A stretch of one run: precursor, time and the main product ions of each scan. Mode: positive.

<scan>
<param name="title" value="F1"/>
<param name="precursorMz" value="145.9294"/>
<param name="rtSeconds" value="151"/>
<mz>128.9501 132.0036 141.9579 145.9305</mz>
<intensity>931 750 999 954</intensity>
</scan>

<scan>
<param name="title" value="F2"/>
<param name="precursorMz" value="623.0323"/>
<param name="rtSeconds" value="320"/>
<mz>477.9884 540.0054 558.0144 623.0333</mz>
<intensity>358 776 428 999</intensity>
</scan>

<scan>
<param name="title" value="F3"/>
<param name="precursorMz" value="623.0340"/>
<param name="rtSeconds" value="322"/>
<mz>475.9949 540.0045 623.0319</mz>
<intensity>452 930 999</intensity>
</scan>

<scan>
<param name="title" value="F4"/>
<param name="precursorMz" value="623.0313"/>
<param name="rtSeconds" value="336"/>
<mz>331.9547 477.9859 540.0062 558.0147 623.0342</mz>
<intensity>273 315 724 343 999</intensity>
</scan>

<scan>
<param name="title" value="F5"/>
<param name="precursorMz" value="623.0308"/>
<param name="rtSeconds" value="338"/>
<mz>393.9705 413.9738 477.9883 540.0070 623.0289</mz>
<intensity>412 310 493 999 897</intensity>
</scan>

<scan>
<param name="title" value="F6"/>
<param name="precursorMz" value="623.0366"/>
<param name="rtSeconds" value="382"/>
<mz>413.9772 477.9929 540.0072 623.0291</mz>
<intensity>465 353 769 999</intensity>
</scan>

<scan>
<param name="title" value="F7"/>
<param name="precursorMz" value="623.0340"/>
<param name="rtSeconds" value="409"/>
<mz>540.0085 558.0159 623.0338</mz>
<intensity>691 280 999</intensity>
</scan>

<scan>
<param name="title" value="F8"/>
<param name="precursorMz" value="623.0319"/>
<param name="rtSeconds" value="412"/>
<mz>331.9560 393.9717 475.9912 540.0054 623.0322</mz>
<intensity>328 325 368 722 999</intensity>
</scan>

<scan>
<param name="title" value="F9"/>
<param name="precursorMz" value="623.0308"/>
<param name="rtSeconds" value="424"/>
<mz>331.9547 393.9701 455.9903 475.9951 477.9892 540.0067 623.0320</mz>
<intensity>359 308 323 357 468 999 816</intensity>
</scan>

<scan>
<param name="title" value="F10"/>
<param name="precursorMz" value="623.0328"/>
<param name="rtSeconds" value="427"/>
<mz>125.9916 393.9726 413.9760 475.9948 477.9913 540.0068 558.0168 623.0310</mz>
<intensity>311 524 447 473 673 884 506 999</intensity>
</scan>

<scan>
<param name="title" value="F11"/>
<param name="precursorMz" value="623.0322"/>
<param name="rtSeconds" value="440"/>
<mz>393.9701 477.9897 540.0044 623.0313</mz>
<intensity>402 476 925 999</intensity>
</scan>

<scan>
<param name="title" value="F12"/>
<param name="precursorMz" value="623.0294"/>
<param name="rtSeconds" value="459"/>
<mz>331.9533 475.9908 540.0085 623.0296</mz>
<intensity>322 337 672 999</intensity>
</scan>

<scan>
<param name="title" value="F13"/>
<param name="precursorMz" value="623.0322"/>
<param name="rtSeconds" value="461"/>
<mz>331.9546 393.9707 477.9887 540.0052 623.0310</mz>
<intensity>364 521 441 884 999</intensity>
</scan>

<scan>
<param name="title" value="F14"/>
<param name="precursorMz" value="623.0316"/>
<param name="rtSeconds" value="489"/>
<mz>351.9606 393.9697 475.9899 540.0076 558.0137 623.0298</mz>
<intensity>288 320 346 729 354 999</intensity>
</scan>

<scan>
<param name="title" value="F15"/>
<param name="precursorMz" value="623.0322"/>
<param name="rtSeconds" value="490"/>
<mz>455.9866 477.9899 540.0060 558.0198 623.0334</mz>
<intensity>300 640 999 384 901</intensity>
</scan>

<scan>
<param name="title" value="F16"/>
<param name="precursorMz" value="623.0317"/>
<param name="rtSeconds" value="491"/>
<mz>393.9685 455.9876 540.0034 623.0305</mz>
<intensity>296 264 679 999</intensity>
</scan>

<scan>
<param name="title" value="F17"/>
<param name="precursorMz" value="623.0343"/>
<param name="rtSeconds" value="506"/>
<mz>393.9713 413.9740 475.9947 477.9926 540.0068 623.0307</mz>
<intensity>472 350 427 535 788 999</intensity>
</scan>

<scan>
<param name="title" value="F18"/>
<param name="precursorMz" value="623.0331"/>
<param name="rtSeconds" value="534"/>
<mz>393.9710 455.9861 477.9872 540.0066 558.0170 623.0313</mz>
<intensity>424 265 403 835 299 999</intensity>
</scan>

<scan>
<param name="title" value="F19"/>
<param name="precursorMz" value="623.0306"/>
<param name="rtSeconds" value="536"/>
<mz>393.9717 455.9862 477.9893 540.0074 623.0312</mz>
<intensity>325 312 444 738 999</intensity>
</scan>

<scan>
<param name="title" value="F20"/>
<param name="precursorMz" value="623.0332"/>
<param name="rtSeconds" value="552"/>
<mz>269.9387 331.9539 393.9677 475.9910 477.9881 540.0061 623.0309</mz>
<intensity>265 304 602 321 426 838 999</intensity>
</scan>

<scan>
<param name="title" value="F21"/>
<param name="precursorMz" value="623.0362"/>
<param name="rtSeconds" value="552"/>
<mz>331.9533 393.9677 477.9885 540.0047 558.0170 623.0281</mz>
<intensity>377 490 462 743 428 999</intensity>
</scan>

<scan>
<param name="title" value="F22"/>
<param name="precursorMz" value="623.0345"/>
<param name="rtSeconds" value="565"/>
<mz>393.9691 413.9795 477.9942 540.0059 623.0330</mz>
<intensity>634 416 495 765 999</intensity>
</scan>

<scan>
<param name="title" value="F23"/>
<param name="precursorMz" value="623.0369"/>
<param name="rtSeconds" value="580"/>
<mz>393.9699 540.0069 623.0296</mz>
<intensity>359 999 947</intensity>
</scan>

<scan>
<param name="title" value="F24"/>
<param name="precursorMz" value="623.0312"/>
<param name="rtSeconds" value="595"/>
<mz>393.9729 477.9879 540.0071 558.0175 623.0308</mz>
<intensity>504 486 992 419 999</intensity>
</scan>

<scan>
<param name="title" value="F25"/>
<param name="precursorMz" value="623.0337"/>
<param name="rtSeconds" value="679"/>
<mz>393.9704 477.9910 540.0070 623.0300</mz>
<intensity>304 493 601 999</intensity>
</scan>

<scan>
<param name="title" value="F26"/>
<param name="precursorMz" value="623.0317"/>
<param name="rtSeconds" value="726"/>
<mz>331.9553 393.9720 540.0038 558.0157 623.0339</mz>
<intensity>349 371 678 320 999</intensity>
</scan>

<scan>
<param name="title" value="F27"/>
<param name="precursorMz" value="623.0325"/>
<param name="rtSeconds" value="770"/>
<mz>477.9893 540.0069 623.0320</mz>
<intensity>346 834 999</intensity>
</scan>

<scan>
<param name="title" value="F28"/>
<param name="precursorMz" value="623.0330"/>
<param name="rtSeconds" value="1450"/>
<mz>331.9535 393.9700 413.9778 475.9917 477.9890 540.0055 623.0300</mz>
<intensity>242 367 244 248 287 753 999</intensity>
</scan>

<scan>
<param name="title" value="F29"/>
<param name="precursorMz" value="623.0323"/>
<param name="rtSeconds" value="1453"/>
<mz>351.9612 393.9707 477.9890 540.0060 623.0348</mz>
<intensity>341 342 547 825 999</intensity>
</scan>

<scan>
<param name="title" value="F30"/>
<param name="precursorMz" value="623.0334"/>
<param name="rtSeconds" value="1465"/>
<mz>331.9539 393.9713 413.9791 455.9868 475.9933 477.9883 540.0060 558.0158 623.0297</mz>
<intensity>285 482 323 261 303 576 855 341 999</intensity>
</scan>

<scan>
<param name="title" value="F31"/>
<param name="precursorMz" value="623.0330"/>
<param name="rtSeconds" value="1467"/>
<mz>393.9722 415.9729 455.9912 475.9929 477.9901 540.0077 623.0342</mz>
<intensity>316 274 317 306 410 793 999</intensity>
</scan>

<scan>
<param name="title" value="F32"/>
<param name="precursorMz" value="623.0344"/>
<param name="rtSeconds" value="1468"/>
<mz>393.9720 413.9772 415.9729 475.9928 477.9904 540.0078 558.0172 623.0293</mz>
<intensity>541 359 224 358 406 731 362 999</intensity>
</scan>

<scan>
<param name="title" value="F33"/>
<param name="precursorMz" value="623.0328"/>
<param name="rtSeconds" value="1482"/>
<mz>393.9683 477.9894 540.0085 623.0298</mz>
<intensity>490 537 953 999</intensity>
</scan>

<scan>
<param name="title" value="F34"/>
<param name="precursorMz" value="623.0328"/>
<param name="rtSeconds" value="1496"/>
<mz>331.9520 393.9706 477.9871 540.0062 623.0319</mz>
<intensity>302 372 381 664 999</intensity>
</scan>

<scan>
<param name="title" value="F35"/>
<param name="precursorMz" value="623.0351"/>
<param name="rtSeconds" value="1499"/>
<mz>289.9397 393.9702 455.9858 477.9932 540.0081 623.0302</mz>
<intensity>260 324 326 371 858 999</intensity>
</scan>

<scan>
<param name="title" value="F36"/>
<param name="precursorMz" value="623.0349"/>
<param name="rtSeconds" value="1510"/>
<mz>455.9885 475.9939 540.0064 623.0331</mz>
<intensity>325 395 999 898</intensity>
</scan>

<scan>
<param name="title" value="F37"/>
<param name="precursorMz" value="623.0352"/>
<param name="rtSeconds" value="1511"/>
<mz>475.9904 477.9865 540.0043 623.0317</mz>
<intensity>313 332 782 999</intensity>
</scan>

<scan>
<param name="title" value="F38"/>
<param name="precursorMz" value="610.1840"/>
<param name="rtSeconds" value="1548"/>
<mz>73.0470 74.0480 147.0658 149.0451 150.0440 167.0556 207.0340 221.0854 222.0856 239.0957 240.0955 266.9994 268.0003 281.0516 282.0532 283.0485 285.0109 286.0116 299.0629 300.0638 326.9667 344.9790 355.0712 356.0717 357.0671 371.1031 400.9861 401.9858 415.0368 418.9963 610.1861</mz>
<intensity>808 53 408 353 43 70 48 629 137 278 59 470 145 405 94 65 387 80 381 70 88 52 999 264 119 44 138 51 45 75 670</intensity>
</scan>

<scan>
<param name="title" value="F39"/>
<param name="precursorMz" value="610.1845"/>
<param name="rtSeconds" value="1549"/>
<mz>73.0468 74.0476 147.0658 148.0670 149.0445 150.0454 167.0564 221.0843 222.0853 223.0823 225.0430 239.0949 240.0963 266.9988 267.9977 268.9968 281.0505 282.0522 283.0496 285.0099 286.0099 287.0069 299.0617 300.0632 326.9644 344.9766 355.0699 356.0702 357.0676 371.1002 400.9858 401.9878 402.9826 418.9947 577.1248 610.1829</mz>
<intensity>879 83 477 49 397 57 90 774 149 55 69 294 73 651 99 76 457 130 61 440 97 53 339 80 90 64 999 314 153 56 194 54 49 77 52 730</intensity>
</scan>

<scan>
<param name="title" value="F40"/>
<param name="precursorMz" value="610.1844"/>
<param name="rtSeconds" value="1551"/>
<mz>73.0466 74.0477 147.0651 148.0656 149.0445 150.0442 167.0560 207.0314 221.0837 222.0860 225.0416 239.0936 240.0954 266.9990 267.9997 268.9940 281.0506 282.0529 283.0472 285.0095 286.0099 287.0087 299.0620 300.0622 326.9652 344.9765 355.0695 356.0699 357.0669 371.1016 400.9830 401.9828 418.9924 610.1822</mz>
<intensity>889 55 440 76 411 48 46 81 694 127 65 231 51 561 113 66 454 105 46 466 106 52 340 76 91 56 999 307 111 43 157 62 63 713</intensity>
</scan>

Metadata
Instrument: impact
Run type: blank
Project: Burkholderia trimethoprim LB
Tags: Burkholderia, Trimethoprim
